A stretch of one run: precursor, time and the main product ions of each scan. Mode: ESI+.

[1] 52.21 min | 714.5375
**++++ (above 70% of base peak)** 184.0332
**+ (below 10%)** 482.6772; 655.7081; 697.6696

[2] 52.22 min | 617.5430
**++++ (above 70% of base peak)** 617.5491
**+++ (30-70%)** 277.3441
**++ (10-30%)** 279.1505; 333.3878; 543.6174
**+ (below 10%)** 175.0987; 191.1675; 267.1394; 287.2917; 291.1233; 327.2566; 347.3062; 361.2887; 599.5537

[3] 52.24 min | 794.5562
**++++ (above 70% of base peak)** 183.9883
**++ (10-30%)** 735.4613
**+ (below 10%)** 636.5369

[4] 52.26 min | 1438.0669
**++++ (above 70% of base peak)** 706.5778; 732.6188
**++ (10-30%)** 720.5907; 746.7091
**+ (below 10%)** 707.5801; 731.6108; 889.6007; 915.6786; 1379.0105

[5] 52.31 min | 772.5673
**++++ (above 70% of base peak)** 183.9922
**++ (10-30%)** 185.1242; 186.0569
**+ (below 10%)** 369.1420; 587.7151; 713.5182

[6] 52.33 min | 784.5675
**++++ (above 70% of base peak)** 183.9863
**++ (10-30%)** 185.0995; 186.0378
**+ (below 10%)** 262.0873; 725.5660

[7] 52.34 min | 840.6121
**++++ (above 70% of base peak)** 183.9473; 655.7106; 822.7523
**+++ (30-70%)** 781.5286; 823.7134
**++ (10-30%)** 451.2688; 473.1624; 556.4175; 654.4310; 657.5003; 700.8480; 742.8203; 755.6317; 805.6152

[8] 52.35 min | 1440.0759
**++++ (above 70% of base peak)** 706.6675; 707.6503; 732.6328; 733.6093
**++ (10-30%)** 708.6253; 720.6142; 721.6365; 734.6050; 746.6372; 747.6339
**+ (below 10%)** 890.6875; 916.7035; 1380.2089; 1381.1833

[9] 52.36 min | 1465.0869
**++++ (above 70% of base peak)** 732.6564
**+++ (30-70%)** 733.6036
**++ (10-30%)** 746.6456
**+ (below 10%)** 747.6105; 915.7388

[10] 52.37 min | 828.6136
**++++ (above 70% of base peak)** 769.3644
**++ (10-30%)** 184.0288; 645.6613
**+ (below 10%)** 305.9099; 468.1214; 478.4146; 542.3492; 546.7313; 572.5040; 741.6010; 771.6326; 797.6835; 809.8397; 811.3693

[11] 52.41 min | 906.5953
**++++ (above 70% of base peak)** 429.1762; 847.7344
**+++ (30-70%)** 846.6763; 888.5114
**++ (10-30%)** 257.9372; 347.3315; 348.3353; 450.3671; 502.3492; 537.5207; 767.9664; 783.7856; 825.5854; 827.6909

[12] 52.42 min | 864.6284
**++++ (above 70% of base peak)** 540.5328
**++ (10-30%)** 702.5736; 805.6228; 846.6215
**+ (below 10%)** 522.5143; 678.5555; 733.7025; 808.6421

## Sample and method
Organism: Homo sapiens
Mass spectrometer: LTQ Orbitrap Velos
Method: lipidomics LC-MS/MS, positive mode, C18 column, LTQ Orbitrap Velos
Extract: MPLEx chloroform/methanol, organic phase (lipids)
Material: cultured lung cells, lipid extract
Time: 24 h
Strain: Calu-3
Treatment: pandemic H1N1 influenza virus (Cal04)
Study: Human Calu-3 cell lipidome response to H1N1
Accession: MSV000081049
